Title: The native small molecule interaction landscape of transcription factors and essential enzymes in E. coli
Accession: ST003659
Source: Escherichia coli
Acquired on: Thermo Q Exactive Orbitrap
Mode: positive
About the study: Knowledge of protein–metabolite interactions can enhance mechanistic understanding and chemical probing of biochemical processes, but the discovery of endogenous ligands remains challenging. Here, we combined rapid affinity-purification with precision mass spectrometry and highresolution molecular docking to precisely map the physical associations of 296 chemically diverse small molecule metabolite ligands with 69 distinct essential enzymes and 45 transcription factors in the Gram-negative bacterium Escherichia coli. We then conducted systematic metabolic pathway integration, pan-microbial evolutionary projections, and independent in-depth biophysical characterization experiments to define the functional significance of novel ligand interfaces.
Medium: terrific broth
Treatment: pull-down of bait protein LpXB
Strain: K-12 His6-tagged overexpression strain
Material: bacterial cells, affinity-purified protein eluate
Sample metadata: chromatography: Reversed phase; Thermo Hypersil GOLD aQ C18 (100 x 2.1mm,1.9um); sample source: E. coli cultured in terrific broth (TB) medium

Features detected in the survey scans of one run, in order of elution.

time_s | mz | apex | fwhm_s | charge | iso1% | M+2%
5 | 290.882 | 3.5e4 | 21 | - | - | -
9 | 203.242 | 8.6e4 | 17 | - | - | -
9 | 158.047 | 2.8e4 | 21 | - | - | -
12 | 117.147 | 4.6e4 | 44 | - | - | -
13 | 499.791 | 3.5e4 | 10 | - | - | -
13 | 365.147 | 3.5e4 | 39 | - | - | -
13 | 130.957 | 2.6e4 | 8 | - | - | -
15 | 260.020 | 3.0e4 | 13 | - | - | -
15 | 323.181 | 2.9e4 | 9 | - | - | -
16 | 117.959 | 8.5e4 | 27 | - | - | -
16 | 241.231 | 4.9e4 | 6 | - | - | -
16 | 120.123 | 3.2e4 | 14 | - | - | -
17 | 265.359 | 1.0e5 | 13 | - | - | -
17 | 332.146 | 3.4e4 | 9 | - | - | -
17 | 359.144 | 2.9e4 | 8 | - | - | -
20 | 118.157 | 9.6e4 | 22 | - | - | -
21 | 246.077 | 2.9e4 | 9 | - | - | -
21 | 278.140 | 2.7e4 | 9 | - | - | -
22 | 293.243 | 3.6e4 | 10 | - | - | -
22 | 403.980 | 3.3e4 | 5 | - | - | -
29 | 183.915 | 2.4e4 | 10 | - | - | -
30 | 152.070 | 3.7e4 | 24 | - | - | -
31 | 201.232 | 4.5e4 | 12 | - | - | -
31 | 111.091 | 3.5e4 | 23 | - | - | -
33 | 279.172 | 4.2e4 | 12 | - | - | -
33 | 313.831 | 4.0e4 | 12 | - | - | -
33 | 188.019 | 3.5e4 | 6 | - | - | -
34 | 443.973 | 4.4e4 | 22 | - | - | -
35 | 204.245 | 2.6e4 | 18 | - | - | -
38 | 246.077 | 2.4e4 | 10 | - | - | -
39 | 118.156 | 1.1e5 | 14 | - | - | -
39 | 279.179 | 4.1e4 | 26 | - | - | -
39 | 1391.289 | 3.4e4 | 33 | - | - | -
40 | 258.023 | 4.0e4 | 23 | - | - | -
42 | 235.139 | 4.6e4 | 12 | - | - | -
43 | 293.243 | 5.2e4 | 17 | - | - | -
44 | 359.144 | 4.6e4 | 19 | - | - | -
45 | 204.251 | 5.0e4 | 18 | - | - | -
47 | 118.089 | 9.3e4 | 13 | - | - | -
47 | 338.009 | 5.3e4 | 36 | - | - | -
